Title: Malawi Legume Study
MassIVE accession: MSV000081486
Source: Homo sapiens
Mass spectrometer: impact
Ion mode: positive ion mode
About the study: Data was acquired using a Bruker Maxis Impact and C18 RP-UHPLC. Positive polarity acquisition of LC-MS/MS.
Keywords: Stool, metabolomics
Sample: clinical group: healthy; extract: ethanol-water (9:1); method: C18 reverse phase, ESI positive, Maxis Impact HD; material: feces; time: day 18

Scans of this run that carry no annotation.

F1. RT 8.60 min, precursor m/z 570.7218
strong (>30%): 570.721
medium (5-30%): 568.559 175.133 551.300 99.086 406.915 191.032 555.457 284.810 413.230 248.173 370.133 436.713 568.893

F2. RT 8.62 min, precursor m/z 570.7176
strong (>30%): 570.715
medium (5-30%): 215.144 200.901 177.141 335.110 305.875 80.952 440.716 106.097 275.080 284.809 353.800 568.561 285.288

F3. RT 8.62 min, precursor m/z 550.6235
strong (>30%): 550.627
medium (5-30%): 298.345
weak (<5%): 121.103 296.273 384.733 167.114 90.977 284.812 87.048 264.934 312.832 270.991 438.817 175.955

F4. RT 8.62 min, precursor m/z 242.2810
strong (>30%): 242.281
medium (5-30%): 135.081 189.064 223.139 238.874 184.885 233.894

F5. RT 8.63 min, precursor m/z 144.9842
strong (>30%): 121.966
medium (5-30%): 144.981 131.963 123.969
weak (<5%): 132.958 121.930 117.961 122.969 104.047

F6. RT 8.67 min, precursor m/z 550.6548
strong (>30%): 298.347 117.092 548.297 218.915
medium (5-30%): 260.236 469.431 513.753 547.491 540.557 542.220 402.701 140.067 280.898 384.786

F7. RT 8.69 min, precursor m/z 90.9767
strong (>30%): 88.006
medium (5-30%): 86.943

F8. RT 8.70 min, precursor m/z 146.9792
strong (>30%): 123.965
medium (5-30%): 104.046 146.979 122.970 124.967
weak (<5%): 132.968 130.017 133.961 121.963

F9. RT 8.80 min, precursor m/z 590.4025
strong (>30%): 587.547 590.399 588.547
medium (5-30%): 190.906 216.922 424.723 588.360
weak (<5%): 247.833 531.120 221.156 244.165 541.257 188.907 252.874

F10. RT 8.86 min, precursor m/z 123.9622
strong (>30%): 116.970 84.040 121.970 83.059 107.057

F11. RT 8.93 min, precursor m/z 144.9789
strong (>30%): 121.966
medium (5-30%): 144.982 123.964 131.963
weak (<5%): 122.972

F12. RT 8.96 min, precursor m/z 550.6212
strong (>30%): 550.628
medium (5-30%): 216.923 298.349
weak (<5%): 190.900 173.120 80.949 384.742 445.511 135.972 547.497 96.926 488.158 371.173 272.201

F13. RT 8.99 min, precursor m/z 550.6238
strong (>30%): 550.627
medium (5-30%): 298.347
weak (<5%): 296.332 190.898 263.089 302.829 147.021 139.047 284.813 299.335 373.050 227.950 298.272 379.292

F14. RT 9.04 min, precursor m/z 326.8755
strong (>30%): 90.976 158.964
medium (5-30%): 261.894 279.902 221.871 209.078 281.898 266.250 187.228 258.015 288.910 302.786 325.234 262.896

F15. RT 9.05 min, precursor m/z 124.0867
strong (>30%): 124.087
weak (<5%): 83.060

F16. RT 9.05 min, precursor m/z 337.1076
strong (>30%): 337.104
medium (5-30%): 200.930 203.026 228.961 261.146 167.925 182.945 184.873 297.335
weak (<5%): 196.954 318.959 269.866

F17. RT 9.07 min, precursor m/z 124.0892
strong (>30%): 124.087
weak (<5%): 84.058

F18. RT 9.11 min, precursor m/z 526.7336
strong (>30%): 190.901
medium (5-30%): 90.977 191.898 226.955 523.611 358.152 524.606 208.916 524.349 414.783 137.126 509.458 107.967 189.912

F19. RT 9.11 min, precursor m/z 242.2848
strong (>30%): 242.287
weak (<5%): 175.047 185.900 211.869 85.103

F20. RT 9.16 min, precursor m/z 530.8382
strong (>30%): 226.953
medium (5-30%): 158.964 209.913 184.891 190.900 80.949 418.872 342.779 210.966 142.122 482.762 272.964 296.871 300.974

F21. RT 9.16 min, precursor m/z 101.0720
strong (>30%): 101.070
medium (5-30%): 83.084 79.994

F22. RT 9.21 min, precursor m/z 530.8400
strong (>30%): 226.951 90.976
medium (5-30%): 530.840 191.899 80.947 158.965 336.066 352.814 447.722 346.654 114.095 226.926 250.874 192.905

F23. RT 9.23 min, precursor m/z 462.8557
strong (>30%): 226.948 158.962
medium (5-30%): 90.976 184.890 295.070 403.165 127.041 303.155 82.944 226.073 296.065 227.935 235.955 352.778

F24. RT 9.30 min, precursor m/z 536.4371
strong (>30%): 536.442 444.378
medium (5-30%): 282.276 177.160 159.113 411.226 157.098 200.954 173.132 472.096 153.069 332.967 445.383 239.181

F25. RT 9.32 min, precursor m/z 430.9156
strong (>30%): 226.951 158.962 90.976
medium (5-30%): 184.886 428.304 429.305 429.083 228.738 429.271 429.391 234.962 315.812 371.170 159.969

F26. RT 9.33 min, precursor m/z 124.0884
strong (>30%): 124.087
weak (<5%): 83.059 80.926 122.084

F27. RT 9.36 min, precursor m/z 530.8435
strong (>30%): 226.952
medium (5-30%): 158.964 90.978
weak (<5%): 135.003 191.901 461.216 488.996 358.920 190.899 325.027 482.781 512.234 190.000 242.976

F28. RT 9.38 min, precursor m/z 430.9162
strong (>30%): 226.952 158.967
medium (5-30%): 90.977 429.369 362.940 165.068 275.207 296.226 80.945 134.999 320.842 371.169 190.909 260.983

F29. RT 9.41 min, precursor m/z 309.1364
strong (>30%): 309.132
medium (5-30%): 80.949 307.109 129.983 107.966 290.109 168.038 172.940 202.167 263.169 82.944 140.021 172.980
weak (<5%): 225.062

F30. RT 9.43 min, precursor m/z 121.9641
strong (>30%): 121.965
medium (5-30%): 122.086 121.944 120.962
